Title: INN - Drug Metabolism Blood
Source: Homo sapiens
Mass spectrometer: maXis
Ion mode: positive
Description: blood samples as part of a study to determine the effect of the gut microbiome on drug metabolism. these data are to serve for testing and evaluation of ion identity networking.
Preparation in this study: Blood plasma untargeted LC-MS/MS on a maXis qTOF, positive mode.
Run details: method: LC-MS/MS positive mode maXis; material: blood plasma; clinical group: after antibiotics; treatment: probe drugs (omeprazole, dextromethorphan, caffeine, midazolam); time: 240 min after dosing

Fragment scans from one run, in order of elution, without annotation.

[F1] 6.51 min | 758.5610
mass: 184.075 185.075 758.568
I(rel): 100 4 11

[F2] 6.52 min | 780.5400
mass: 184.075 467.248 579.517 597.485 599.509 722.476 723.482 724.490 778.582 780.550
I(rel): 100 11 11 10 12 14 17 12 12 37

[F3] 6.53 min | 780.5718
mass: 146.982 149.047 184.075 198.865 204.987 577.517 598.485 599.505 721.472 723.490
I(rel): 10 15 100 11 10 13 10 50 17 38

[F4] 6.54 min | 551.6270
mass: 176.973 240.054 285.970 299.340 314.191 330.881 361.023 439.172 549.385 551.635
I(rel): 12 12 9 10 14 9 11 11 23 100

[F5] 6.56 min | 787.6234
mass: 125.000 184.075 185.079 186.081 783.573 784.588
I(rel): 4 100 7 3 3 3

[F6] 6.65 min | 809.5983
mass: 146.984 184.075 185.079 603.523 625.514 626.525 627.532 749.497 750.510 809.586
I(rel): 10 100 9 7 32 10 7 11 13 75

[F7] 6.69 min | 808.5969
mass: 146.985 184.075 264.266 603.541 625.514 626.527 627.527 749.505 750.521 808.586
I(rel): 14 43 6 6 17 7 5 22 5 100

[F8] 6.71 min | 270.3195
mass: 123.117 132.990 157.975 165.091 270.319
I(rel): 6 8 7 7 100

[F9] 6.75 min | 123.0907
mass: 77.261
I(rel): 100

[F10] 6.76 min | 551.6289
mass: 158.967 163.912 216.922 263.917 296.300 298.007 369.972 548.615 549.432 551.634
I(rel): 31 11 14 10 12 11 10 11 10 100

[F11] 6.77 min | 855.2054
mass: 184.074 355.075 356.072 357.069 372.089 373.103 430.091 446.132 447.117 855.200
I(rel): 10 17 17 19 9 20 14 11 10 100

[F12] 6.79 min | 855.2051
mass: 355.071 356.078 357.068 371.103 372.102 373.093 429.102 446.119 447.114 855.206
I(rel): 20 14 26 25 15 14 14 18 16 100
